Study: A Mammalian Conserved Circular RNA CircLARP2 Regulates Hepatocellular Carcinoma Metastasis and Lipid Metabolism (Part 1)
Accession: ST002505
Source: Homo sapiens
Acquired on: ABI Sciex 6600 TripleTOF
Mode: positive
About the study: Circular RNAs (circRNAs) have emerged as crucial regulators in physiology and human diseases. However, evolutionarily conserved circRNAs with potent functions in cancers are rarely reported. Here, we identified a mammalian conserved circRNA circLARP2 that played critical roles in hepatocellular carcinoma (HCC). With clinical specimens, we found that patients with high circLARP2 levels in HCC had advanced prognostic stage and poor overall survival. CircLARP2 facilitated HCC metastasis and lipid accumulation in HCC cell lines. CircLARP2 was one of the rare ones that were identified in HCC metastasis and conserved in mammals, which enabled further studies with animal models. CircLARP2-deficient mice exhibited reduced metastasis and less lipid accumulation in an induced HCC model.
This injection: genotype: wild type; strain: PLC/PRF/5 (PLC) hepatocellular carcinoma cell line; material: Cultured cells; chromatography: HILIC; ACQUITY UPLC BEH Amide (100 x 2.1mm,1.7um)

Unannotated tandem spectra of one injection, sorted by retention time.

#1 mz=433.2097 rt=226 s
strong (>30%): 147.0770 184.0722 86.0961 130.0412 243.1378 260.1573
medium (5-30%): 98.9802 98.9899 104.0484 124.9938 147.0856 175.0886 185.0802 223.1074

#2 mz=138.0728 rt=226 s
strong (>30%): 79.0416 95.0646 53.0385 66.0448 77.0381 83.0413 93.0328 93.0490 94.0657 96.0440 111.0305 120.0355

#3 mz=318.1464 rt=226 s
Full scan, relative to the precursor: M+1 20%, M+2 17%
strong (>30%): 123.0751 155.0540 198.0886 67.0559 97.0104 137.0379 140.0997 157.1309 177.0278 189.0355 198.1183

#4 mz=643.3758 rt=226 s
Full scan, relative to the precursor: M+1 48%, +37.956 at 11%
strong (>30%): 328.2132 328.2361 399.2585
medium (5-30%): 70.0658 316.1696 399.2838 413.2239 413.2411 512.2479 512.2988

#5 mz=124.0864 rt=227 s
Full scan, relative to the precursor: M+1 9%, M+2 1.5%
strong (>30%): 42.0344 124.0891 83.0658
medium (5-30%): 41.9106 66.0324 83.0005 94.0645 107.0557

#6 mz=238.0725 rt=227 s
strong (>30%): 150.0541 135.0679 136.0611 144.0814 192.0657 43.0186 56.0490 82.0227 84.0420 84.0768 87.0323 94.0604 100.0401 103.0547

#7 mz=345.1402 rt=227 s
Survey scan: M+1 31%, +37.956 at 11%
strong (>30%): 136.0824 119.0477
medium (5-30%): 225.0767 91.0498 165.0476 195.0667

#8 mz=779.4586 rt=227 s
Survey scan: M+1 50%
strong (>30%): 184.0668 184.0763 701.5211 735.4600 692.4062 701.4690 735.4219 743.1705

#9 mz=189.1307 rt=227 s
strong (>30%): 70.0636 86.0076 60.0526 71.0515 72.0822 98.9733 143.0577
medium (5-30%): 98.9775 107.0514 130.0911 171.0625

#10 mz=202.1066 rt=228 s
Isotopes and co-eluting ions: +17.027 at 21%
strong (>30%): 72.0774 84.0484 74.0255 113.1044

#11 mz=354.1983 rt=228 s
strong (>30%): 354.1971 87.0494 241.1200

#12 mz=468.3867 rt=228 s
strong (>30%): 133.0812 184.0840 283.1678

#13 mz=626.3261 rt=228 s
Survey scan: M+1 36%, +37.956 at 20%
strong (>30%): 626.3186
medium (5-30%): 416.1893 359.1678 365.1929 416.1692 416.1979 529.2728 551.2864

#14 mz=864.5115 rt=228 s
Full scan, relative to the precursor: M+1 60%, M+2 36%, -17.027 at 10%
strong (>30%): 184.0725

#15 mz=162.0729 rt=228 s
strong (>30%): 107.0600 44.0486 134.0637 162.0732

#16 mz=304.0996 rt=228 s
strong (>30%): 102.0855 70.0623 110.0673 184.0552 286.0526

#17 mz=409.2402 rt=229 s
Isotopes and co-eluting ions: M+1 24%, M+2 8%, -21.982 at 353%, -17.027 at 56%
strong (>30%): 409.2348 310.1693 338.2042
medium (5-30%): 239.1295 310.1941 320.1451 338.1861

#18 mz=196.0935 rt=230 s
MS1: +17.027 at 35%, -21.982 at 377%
strong (>30%): 59.0484 78.9655 96.0014 137.1022 150.0867

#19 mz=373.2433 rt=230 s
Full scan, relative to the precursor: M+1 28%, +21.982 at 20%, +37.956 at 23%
strong (>30%): 86.0936 199.1741 227.1791

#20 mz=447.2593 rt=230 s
strong (>30%): 235.0166
medium (5-30%): 183.1603 70.0659 211.1508 237.1281 120.0787 211.1243 233.1568 358.2254

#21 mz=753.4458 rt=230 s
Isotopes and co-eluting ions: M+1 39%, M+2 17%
strong (>30%): 753.4450 184.0724
medium (5-30%): 675.4937 709.4745 675.4536 675.5084 709.4370 492.3828 666.4158 666.4376 675.5558

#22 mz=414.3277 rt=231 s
strong (>30%): 84.0819 129.1072 148.0673 88.0183 104.1059 130.0798 141.1062 147.1044 169.0924 185.0881 186.0720 191.0406 211.1896 294.2675

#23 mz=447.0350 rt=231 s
strong (>30%): 235.0166
medium (5-30%): 447.0303 183.1527 211.1406 233.1590 256.9805

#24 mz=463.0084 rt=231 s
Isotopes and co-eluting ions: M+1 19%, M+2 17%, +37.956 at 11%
strong (>30%): 250.9900
medium (5-30%): 235.0230
weak (<5%): 148.0673 234.9950

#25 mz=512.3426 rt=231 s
strong (>30%): 282.1989 133.0828 183.1432 211.1386 250.9855 327.1858 327.2849 353.2639 381.2220 399.2505 512.3470

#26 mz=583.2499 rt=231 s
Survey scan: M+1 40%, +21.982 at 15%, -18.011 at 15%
strong (>30%): 297.1140 297.1358 568.2246

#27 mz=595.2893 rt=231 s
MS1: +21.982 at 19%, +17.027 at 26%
strong (>30%): 595.2833 401.1818 498.2529
medium (5-30%): 304.1431 498.2310 70.0612 126.0456 250.9833 401.1620 401.2071

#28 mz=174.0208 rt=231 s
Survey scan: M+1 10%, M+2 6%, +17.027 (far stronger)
strong (>30%): 128.1065 58.9945 55.0550 58.9977 69.0697 71.0716 72.0762 77.0382 110.0954 110.1057

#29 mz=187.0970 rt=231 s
strong (>30%): 81.0444 57.0411 94.0645 104.0371

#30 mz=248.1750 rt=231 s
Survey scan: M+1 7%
strong (>30%): 85.0303 86.0336 87.0336
medium (5-30%): 57.0358 57.0730 60.0765 124.0844 137.0709 144.1049

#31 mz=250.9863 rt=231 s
strong (>30%): 59.0506 46.0633 59.0538 72.0846 98.9831

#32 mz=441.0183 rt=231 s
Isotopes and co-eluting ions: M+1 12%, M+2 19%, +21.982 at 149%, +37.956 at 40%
strong (>30%): 250.9789 250.9923 395.0248 395.0359 411.9799 326.0126
medium (5-30%): 183.1394 183.1546 191.0542 346.0276 351.0173 411.9913

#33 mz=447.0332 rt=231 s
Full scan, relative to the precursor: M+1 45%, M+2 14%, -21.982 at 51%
strong (>30%): 235.0209
medium (5-30%): 183.1508 211.1447 70.0647 71.0882 237.1195

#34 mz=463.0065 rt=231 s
strong (>30%): 250.9945
medium (5-30%): 235.0101 463.0094 235.0231 342.0398
weak (<5%): 226.9674 245.1098 272.9562 272.9748 430.1070

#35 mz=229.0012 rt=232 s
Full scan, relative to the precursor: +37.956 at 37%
strong (>30%): 183.0862 183.1052
medium (5-30%): 115.9586 128.9620 168.1308

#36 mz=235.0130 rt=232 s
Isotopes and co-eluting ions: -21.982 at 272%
strong (>30%): 120.0002 75.0518 75.0579 157.0765 45.0428 86.0049 86.0193 100.0175 103.0490 111.0529 120.0094 131.9892 145.0393 156.0602

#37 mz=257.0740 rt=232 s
strong (>30%): 257.0775 113.0087

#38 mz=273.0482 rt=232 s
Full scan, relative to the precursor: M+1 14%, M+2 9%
strong (>30%): 152.0626 134.0605 150.0609 152.0730 176.0850

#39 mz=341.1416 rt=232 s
strong (>30%): 57.0698 228.1078 71.0847 97.0922 165.0692 204.9850 250.9789 311.1255 323.1367

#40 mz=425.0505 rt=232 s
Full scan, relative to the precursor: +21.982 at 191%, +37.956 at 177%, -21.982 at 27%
strong (>30%): 235.0101
medium (5-30%): 335.0563 88.0236 191.0465 379.0385 189.0260 191.0348 234.9821 379.0522

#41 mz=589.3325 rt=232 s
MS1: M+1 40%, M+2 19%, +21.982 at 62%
strong (>30%): 373.2173 500.2813 401.2128 472.2929 472.3143 70.0636 169.1363 197.1249 385.2466 455.2471
medium (5-30%): 155.0822 226.1615 254.1411 273.1931

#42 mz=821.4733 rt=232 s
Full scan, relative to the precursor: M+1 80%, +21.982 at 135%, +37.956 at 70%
strong (>30%): 821.4828 619.3325 548.3207 690.4180 690.3515
medium (5-30%): 530.3302 548.3043 591.3573 601.3294 619.3115 619.3570 672.3639 803.4547 803.4825

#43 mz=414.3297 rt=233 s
strong (>30%): 84.0806 147.1062 129.1041 130.0863 184.0725 204.1389
medium (5-30%): 104.1045 130.0943 184.0668 186.0721 394.1792 396.3163

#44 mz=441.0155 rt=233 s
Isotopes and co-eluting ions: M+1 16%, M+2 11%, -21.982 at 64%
strong (>30%): 250.9746 395.0278 412.0115 351.0359 395.0389 122.0237 183.1452 325.9950 346.0226 411.9887

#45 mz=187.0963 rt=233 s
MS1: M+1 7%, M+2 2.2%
strong (>30%): 81.0470 159.0712 54.0328 103.0348

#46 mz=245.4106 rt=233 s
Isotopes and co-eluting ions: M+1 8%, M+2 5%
strong (>30%): 85.0278 113.0521 112.0443 142.0443

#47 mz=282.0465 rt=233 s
strong (>30%): 150.9678

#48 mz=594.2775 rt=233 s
strong (>30%): 184.0763 442.0383 453.2976 453.3215 453.3424 489.2357 507.2519 592.4345

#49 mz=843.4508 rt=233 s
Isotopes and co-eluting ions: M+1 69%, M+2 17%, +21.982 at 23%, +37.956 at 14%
strong (>30%): 843.4618
weak (<5%): 840.7908

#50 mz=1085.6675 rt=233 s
strong (>30%): 843.4495 843.5107

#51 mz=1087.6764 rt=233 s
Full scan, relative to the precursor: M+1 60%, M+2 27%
strong (>30%): 1087.6888
weak (<5%): 1084.3221 922.4989 1084.2296 1085.6182 1085.6553 1085.7015

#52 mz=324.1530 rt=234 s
strong (>30%): 253.1205 211.1017
medium (5-30%): 60.0417 110.0717 154.0444 174.0323 253.1294

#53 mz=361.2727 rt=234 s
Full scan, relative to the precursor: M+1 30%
strong (>30%): 55.0539 70.0670 73.0241 79.0529 81.0684 91.0484 95.0798 95.0880 129.0481 269.2219

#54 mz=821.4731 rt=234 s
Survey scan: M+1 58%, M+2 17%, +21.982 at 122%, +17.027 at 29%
strong (>30%): 821.4703 690.3807 619.3427 619.3672
medium (5-30%): 548.3073 619.3147 619.3741 530.2879 548.2842 548.3270 662.3589 690.3290 785.4135 803.4304

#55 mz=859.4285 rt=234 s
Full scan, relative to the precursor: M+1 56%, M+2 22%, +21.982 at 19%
strong (>30%): 859.4235
medium (5-30%): 821.4985 690.3659 856.7849

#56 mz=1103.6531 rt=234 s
strong (>30%): 1103.6559
weak (<5%): 859.4029 859.4523

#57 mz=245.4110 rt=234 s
strong (>30%): 85.0264 112.0546 113.0445 108.0422 112.1037 140.0681 142.0224 142.0492 155.0768 167.0465

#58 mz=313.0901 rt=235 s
strong (>30%): 100.0737 213.1135

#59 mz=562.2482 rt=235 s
strong (>30%): 457.1918 457.2219 348.1139 475.1953 475.2351 518.2513

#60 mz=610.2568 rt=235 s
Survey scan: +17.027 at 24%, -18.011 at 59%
strong (>30%): 355.0700 355.0912
medium (5-30%): 221.0678 425.3029

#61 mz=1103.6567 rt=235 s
strong (>30%): 1103.6559
medium (5-30%): 610.2593 1033.4448 1100.1621

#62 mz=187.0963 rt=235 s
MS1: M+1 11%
strong (>30%): 81.0444 104.0371 141.1079 72.0774 72.0882

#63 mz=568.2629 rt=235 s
strong (>30%): 481.2339 463.2182
medium (5-30%): 427.2964 463.2423 133.0893 463.2575

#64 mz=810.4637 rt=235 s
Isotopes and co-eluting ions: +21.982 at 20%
strong (>30%): 810.4684
medium (5-30%): 184.0686 807.9460
weak (<5%): 776.4919 807.9740

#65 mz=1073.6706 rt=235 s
strong (>30%): 810.4484 810.4684 1055.6125

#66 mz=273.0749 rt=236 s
strong (>30%): 134.0638 152.0696 152.0592 154.0724

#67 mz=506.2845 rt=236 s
strong (>30%): 88.0381 504.3600

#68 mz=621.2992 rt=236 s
strong (>30%): 283.0187 621.2925
medium (5-30%): 339.2699 361.2640 379.3258 441.2408 461.2453 603.3746

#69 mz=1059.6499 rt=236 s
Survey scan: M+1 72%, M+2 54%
strong (>30%): 1056.3751

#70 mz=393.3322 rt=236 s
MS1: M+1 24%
strong (>30%): 120.0740 229.1254 287.1349 287.1564 393.3283 57.0687 70.0623 83.0823 95.0866 98.9858 119.0829 150.0212 172.1060 187.1162

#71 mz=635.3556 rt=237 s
strong (>30%): 393.3311 635.3603 155.0069 319.3058
medium (5-30%): 155.0156 317.0524 358.1960 471.2824 576.2482 617.2672 617.3265

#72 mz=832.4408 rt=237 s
strong (>30%): 503.1138 221.0929 355.0700

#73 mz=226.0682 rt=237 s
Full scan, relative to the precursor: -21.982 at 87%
strong (>30%): 55.0550 81.0671 134.0604 138.0614 183.0595 226.0663

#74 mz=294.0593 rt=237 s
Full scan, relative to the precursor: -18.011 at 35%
strong (>30%): 86.0596 122.0220 164.0362 44.0486 105.0499 118.0272 122.0282 147.0584

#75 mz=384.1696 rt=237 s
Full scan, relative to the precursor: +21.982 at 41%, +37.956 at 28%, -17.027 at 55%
strong (>30%): 146.0258
medium (5-30%): 184.0723 256.0981 46.0680 89.0549 100.0203 129.0976

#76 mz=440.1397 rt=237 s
strong (>30%): 184.0704 440.1461 309.1406

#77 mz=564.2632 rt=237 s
strong (>30%): 133.0876 459.1921 459.2282 534.2236 120.0802 177.1120 341.2942 386.1433 477.2560 534.2463

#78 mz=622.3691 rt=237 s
strong (>30%): 622.3749 184.0761
medium (5-30%): 283.0280 284.0431 340.2851 362.2607 362.2820 564.2186 604.2789

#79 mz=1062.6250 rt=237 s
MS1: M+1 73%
strong (>30%): 1062.6407 1062.6729
weak (<5%): 1061.9950 1062.2927 1062.4941 1062.7233 1062.7737

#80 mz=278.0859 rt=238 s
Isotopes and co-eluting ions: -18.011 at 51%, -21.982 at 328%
strong (>30%): 83.0477

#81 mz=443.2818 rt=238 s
strong (>30%): 86.0987 181.0931 199.1105 70.0658 171.1046 181.1063 187.1468 215.1347

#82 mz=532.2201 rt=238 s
strong (>30%): 385.1497 445.2105 277.0667 385.1277

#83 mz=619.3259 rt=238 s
strong (>30%): 377.3028 544.3164 155.0103 217.1345 445.2461 445.2876 457.2277 457.2517 619.3214

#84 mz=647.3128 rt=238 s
strong (>30%): 387.2844 467.2427 283.0136 313.2455 387.2982 405.2843 629.3140

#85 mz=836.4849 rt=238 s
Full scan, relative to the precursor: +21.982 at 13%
strong (>30%): 651.5319 184.0799 184.0684 647.3063 651.5534
medium (5-30%): 341.3096 818.4560

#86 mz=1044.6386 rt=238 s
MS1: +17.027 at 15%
strong (>30%): 836.4637 836.4841

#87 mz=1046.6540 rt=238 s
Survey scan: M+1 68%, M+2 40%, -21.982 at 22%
strong (>30%): 1046.6454
weak (<5%): 1043.3384 1043.3656 1044.7278

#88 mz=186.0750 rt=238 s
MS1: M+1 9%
strong (>30%): 98.0610 98.1000 186.0719

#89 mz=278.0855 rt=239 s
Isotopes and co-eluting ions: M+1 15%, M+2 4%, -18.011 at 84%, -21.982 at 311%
strong (>30%): 40.9608 87.0453 147.0464

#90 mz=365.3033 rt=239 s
strong (>30%): 95.0907 107.0847 58.0591 67.0525 81.0734 97.0644 111.1135

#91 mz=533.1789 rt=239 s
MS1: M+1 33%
strong (>30%): 278.0851
medium (5-30%): 278.1296 533.1715
